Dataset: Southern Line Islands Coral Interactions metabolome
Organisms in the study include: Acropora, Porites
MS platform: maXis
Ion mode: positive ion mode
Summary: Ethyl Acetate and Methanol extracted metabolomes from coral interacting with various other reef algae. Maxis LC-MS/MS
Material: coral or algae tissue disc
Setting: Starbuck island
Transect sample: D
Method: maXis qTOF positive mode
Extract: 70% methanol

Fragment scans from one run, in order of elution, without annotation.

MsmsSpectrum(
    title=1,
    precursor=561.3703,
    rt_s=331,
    moz=[104.104, 133.088, 184.071, 228.882, 254.131, 368.186, 371.152, 379.822, 382.226, 397.668, 402.141, 437.184, 473.790, 561.363],
    I=[19.2, 26.6, 40.4, 19.2, 21.2, 23.6, 26.6, 24.6, 20.7, 20.7, 29.6, 36.0, 27.1, 100.0]
)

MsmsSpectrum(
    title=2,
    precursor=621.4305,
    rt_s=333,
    moz=[197.859, 338.220, 390.870, 406.728, 433.925, 437.194, 438.188, 439.086, 444.113, 452.279, 478.920, 496.891, 510.295, 562.761],
    I=[29.3, 24.4, 23.2, 25.6, 26.2, 100.0, 34.8, 23.8, 24.4, 23.2, 23.8, 26.2, 26.2, 25.0]
)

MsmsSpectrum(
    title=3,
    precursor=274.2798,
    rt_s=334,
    moz=[116.934, 121.061, 127.012, 136.078, 142.117, 152.066, 161.098, 176.141, 191.092, 198.934, 216.938, 226.019, 234.953, 239.949],
    I=[37.1, 44.8, 35.4, 41.4, 37.1, 47.4, 37.9, 36.2, 41.4, 37.9, 58.6, 36.2, 100.0, 52.6]
)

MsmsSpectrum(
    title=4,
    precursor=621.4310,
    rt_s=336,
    moz=[172.003, 184.068, 233.142, 293.086, 313.013, 391.300, 396.823, 433.146, 437.192, 438.207, 439.203, 464.423, 495.916, 533.744],
    I=[50.0, 55.1, 42.9, 58.2, 55.1, 45.9, 44.9, 44.9, 100.0, 55.1, 54.1, 54.1, 42.9, 48.0]
)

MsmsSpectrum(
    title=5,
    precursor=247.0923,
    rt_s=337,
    moz=[107.085, 123.033, 127.070, 134.031, 135.076, 169.047, 170.053, 177.167, 179.106, 182.933, 203.115, 210.863, 215.092, 220.092],
    I=[100.0, 43.0, 64.5, 42.1, 68.6, 38.0, 38.0, 38.0, 47.9, 41.3, 42.1, 51.2, 37.2, 40.5]
)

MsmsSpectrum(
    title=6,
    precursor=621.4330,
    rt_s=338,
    moz=[107.966, 206.908, 315.115, 337.891, 437.193, 438.202, 448.706, 458.826, 482.993, 492.788, 529.766, 558.755, 589.590, 609.512],
    I=[13.8, 18.7, 13.4, 15.2, 100.0, 20.1, 18.0, 13.8, 14.5, 13.4, 16.3, 13.8, 17.3, 16.6]
)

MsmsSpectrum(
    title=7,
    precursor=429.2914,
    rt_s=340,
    moz=[119.085, 133.067, 135.081, 136.075, 138.005, 214.929, 246.908, 247.090, 258.209, 292.106, 322.861, 333.392, 352.845, 390.831],
    I=[68.4, 44.9, 100.0, 48.0, 52.1, 43.9, 42.9, 54.1, 42.9, 52.1, 53.1, 53.1, 44.9, 52.1]
)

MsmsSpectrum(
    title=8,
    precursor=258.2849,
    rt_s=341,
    moz=[105.039, 136.996, 145.003, 145.108, 146.100, 147.100, 147.119, 169.076, 180.920, 197.999, 215.212, 216.932, 219.092, 234.945],
    I=[68.8, 100.0, 68.8, 73.8, 90.2, 75.4, 70.5, 68.8, 80.3, 78.7, 73.8, 70.5, 68.8, 80.3]
)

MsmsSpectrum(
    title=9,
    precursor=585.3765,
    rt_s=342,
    moz=[168.096, 182.059, 261.176, 331.262, 349.271, 423.310, 424.314, 437.202, 439.787, 440.091, 443.203, 464.217, 471.168, 546.813],
    I=[47.5, 39.2, 37.5, 71.7, 46.7, 100.0, 50.8, 40.8, 36.7, 36.7, 36.7, 42.5, 38.3, 40.0]
)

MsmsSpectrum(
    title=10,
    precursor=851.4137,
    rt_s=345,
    moz=[235.139, 348.194, 378.256, 416.212, 435.299, 437.192, 437.244, 438.193, 558.318, 666.902, 712.767, 728.745, 740.086, 808.075],
    I=[11.4, 11.2, 11.9, 10.7, 9.8, 100.0, 11.2, 48.8, 12.9, 12.1, 9.5, 16.2, 10.2, 11.7]
)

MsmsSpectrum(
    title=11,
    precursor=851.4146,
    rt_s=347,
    moz=[107.965, 180.088, 303.161, 325.828, 437.194, 438.195, 438.239, 439.202, 453.168, 455.179, 613.212, 681.927, 693.346, 808.002],
    I=[12.2, 13.3, 12.8, 15.8, 100.0, 38.6, 13.9, 16.9, 13.3, 12.5, 13.9, 13.1, 12.8, 18.6]
)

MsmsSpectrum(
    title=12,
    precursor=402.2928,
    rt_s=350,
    moz=[99.056, 116.031, 124.053, 174.074, 214.261, 215.185, 230.141, 271.055, 282.173, 286.196, 301.027, 314.814, 323.100, 344.271],
    I=[33.8, 34.5, 41.6, 100.0, 32.4, 55.6, 80.3, 40.1, 36.6, 51.4, 33.8, 33.8, 35.9, 31.0]
)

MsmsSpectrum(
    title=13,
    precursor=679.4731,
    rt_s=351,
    moz=[233.172, 267.189, 293.209, 301.207, 315.150, 334.945, 410.764, 413.265, 437.194, 532.319, 625.033, 637.293, 670.979, 679.466],
    I=[12.4, 10.2, 14.1, 11.3, 11.3, 13.8, 12.4, 10.7, 73.3, 13.0, 13.8, 10.5, 12.1, 100.0]
)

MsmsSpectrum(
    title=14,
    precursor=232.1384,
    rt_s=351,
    moz=[105.088, 107.053, 107.086, 131.034, 132.061, 141.882, 156.085, 160.080, 175.097, 178.024, 184.971, 188.074, 188.138, 202.131],
    I=[23.3, 20.2, 17.6, 21.8, 18.3, 17.6, 17.9, 45.4, 47.3, 19.5, 18.7, 100.0, 17.2, 17.9]
)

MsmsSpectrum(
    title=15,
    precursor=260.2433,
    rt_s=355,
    moz=[98.979, 131.002, 131.086, 132.079, 133.089, 134.091, 134.943, 146.095, 147.104, 154.995, 176.069, 206.985, 208.781, 229.841],
    I=[20.6, 36.3, 20.2, 24.4, 100.0, 44.7, 21.4, 32.4, 46.2, 19.5, 19.5, 21.0, 21.4, 19.8]
)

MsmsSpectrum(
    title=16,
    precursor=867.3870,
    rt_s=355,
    moz=[242.112, 361.374, 378.852, 395.218, 426.010, 437.194, 451.238, 452.245, 453.168, 454.171, 455.166, 457.164, 488.880, 732.956],
    I=[13.1, 12.8, 12.8, 10.7, 11.5, 11.8, 12.0, 10.7, 100.0, 32.1, 16.0, 11.2, 12.3, 10.7]
)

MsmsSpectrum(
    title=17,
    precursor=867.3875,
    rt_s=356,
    moz=[117.095, 351.175, 365.251, 429.187, 437.185, 437.211, 453.169, 453.236, 454.166, 455.162, 515.153, 669.381, 722.143, 811.547],
    I=[8.0, 8.0, 8.4, 10.0, 8.2, 9.2, 100.0, 9.8, 30.3, 24.7, 8.4, 8.2, 8.2, 8.8]
)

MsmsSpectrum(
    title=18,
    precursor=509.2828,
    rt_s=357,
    moz=[102.065, 134.977, 154.095, 225.062, 277.091, 293.212, 300.326, 321.142, 343.095, 388.834, 401.224, 420.825, 447.314, 509.275],
    I=[23.4, 18.6, 19.9, 17.3, 16.9, 16.0, 18.6, 17.7, 18.6, 17.7, 16.9, 19.0, 19.0, 100.0]
)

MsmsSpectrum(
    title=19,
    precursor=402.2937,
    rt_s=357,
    moz=[121.098, 145.101, 179.146, 183.100, 197.109, 211.178, 227.926, 230.140, 238.143, 286.200, 287.208, 291.123, 295.113, 382.284],
    I=[20.1, 20.9, 26.5, 21.4, 19.7, 25.2, 23.1, 19.7, 20.5, 100.0, 45.7, 20.5, 20.5, 23.5]
)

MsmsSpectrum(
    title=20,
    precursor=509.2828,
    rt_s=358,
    moz=[142.963, 242.930, 247.033, 261.130, 272.111, 294.864, 304.160, 333.195, 374.873, 376.219, 403.016, 437.127, 442.282, 489.166],
    I=[65.6, 100.0, 80.3, 67.2, 72.2, 72.2, 67.2, 75.4, 82.0, 75.4, 86.9, 83.6, 73.8, 68.9]
)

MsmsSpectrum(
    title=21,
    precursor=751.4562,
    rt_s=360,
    moz=[213.114, 221.153, 248.167, 297.192, 337.181, 337.232, 338.239, 359.096, 431.032, 437.193, 438.203, 439.198, 453.168, 648.714],
    I=[13.3, 11.9, 10.5, 11.3, 14.2, 100.0, 20.7, 12.2, 11.6, 54.7, 32.0, 11.9, 10.5, 10.8]
)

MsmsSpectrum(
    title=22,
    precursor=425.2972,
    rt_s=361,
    moz=[103.039, 153.088, 167.076, 197.090, 198.941, 215.089, 217.105, 220.928, 230.137, 259.191, 285.248, 300.920, 307.153, 322.235],
    I=[35.7, 34.9, 37.3, 38.1, 35.7, 100.0, 42.1, 34.9, 35.7, 36.5, 36.5, 43.7, 35.7, 38.9]
)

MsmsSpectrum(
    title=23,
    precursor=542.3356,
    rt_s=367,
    moz=[104.107, 163.016, 175.102, 184.075, 185.077, 273.100, 299.121, 395.489, 413.439, 424.487, 437.194, 448.789, 516.383, 518.501],
    I=[12.4, 4.4, 3.9, 100.0, 7.4, 3.9, 4.2, 4.5, 4.9, 4.7, 9.6, 4.8, 4.1, 4.1]
)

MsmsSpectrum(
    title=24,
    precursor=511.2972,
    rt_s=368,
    moz=[108.094, 123.090, 181.053, 185.128, 193.186, 207.143, 240.076, 247.090, 276.277, 285.177, 321.125, 462.816, 496.293, 509.273],
    I=[14.0, 11.2, 10.0, 14.0, 11.9, 12.3, 11.4, 10.2, 11.2, 11.2, 12.6, 10.9, 10.5, 100.0]
)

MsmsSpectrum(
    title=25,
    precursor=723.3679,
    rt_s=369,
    moz=[104.108, 165.098, 175.149, 263.128, 311.139, 370.868, 373.233, 423.241, 438.202, 459.234, 475.273, 512.933, 595.102, 638.268],
    I=[73.6, 75.5, 71.7, 100.0, 69.8, 71.7, 71.7, 88.6, 69.8, 81.1, 71.7, 71.7, 100.0, 73.6]
)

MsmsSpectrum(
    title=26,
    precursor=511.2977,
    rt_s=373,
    moz=[131.082, 140.980, 161.128, 177.090, 212.110, 236.108, 289.154, 359.681, 387.862, 398.220, 403.148, 470.827, 473.292, 509.234],
    I=[62.7, 68.7, 62.7, 62.7, 70.2, 74.6, 100.0, 80.6, 73.2, 67.2, 64.2, 68.7, 67.2, 64.2]
)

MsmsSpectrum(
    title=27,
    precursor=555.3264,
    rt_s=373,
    moz=[143.077, 174.815, 188.111, 195.003, 232.070, 289.155, 290.159, 326.232, 393.180, 427.301, 443.685, 462.225, 504.333, 553.243],
    I=[43.0, 41.3, 41.3, 37.2, 38.0, 100.0, 62.8, 54.5, 39.7, 56.2, 36.4, 36.4, 38.8, 46.3]
)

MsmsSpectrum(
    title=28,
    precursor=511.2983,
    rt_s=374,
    moz=[107.093, 205.023, 206.121, 249.184, 264.137, 267.133, 274.171, 293.158, 294.157, 334.392, 375.058, 433.229, 482.254, 500.002],
    I=[76.8, 83.9, 83.9, 80.3, 83.9, 96.4, 98.2, 75.0, 76.8, 100.0, 92.8, 87.5, 75.0, 82.1]
)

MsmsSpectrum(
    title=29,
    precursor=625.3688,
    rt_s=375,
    moz=[104.108, 139.877, 185.077, 208.948, 233.099, 403.192, 487.781, 524.245, 580.278, 599.066, 605.264, 607.345, 622.408, 625.361],
    I=[41.3, 33.2, 23.0, 24.0, 27.5, 24.5, 28.1, 47.9, 31.1, 27.1, 27.5, 39.8, 28.6, 100.0]
)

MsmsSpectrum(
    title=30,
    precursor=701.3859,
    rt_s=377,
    moz=[101.063, 123.113, 161.095, 262.083, 331.207, 393.302, 433.188, 437.192, 441.207, 492.712, 514.503, 538.324, 542.345, 653.315],
    I=[51.7, 45.1, 47.3, 64.9, 49.5, 49.5, 53.9, 100.0, 46.2, 66.0, 52.8, 48.3, 48.3, 62.7]
)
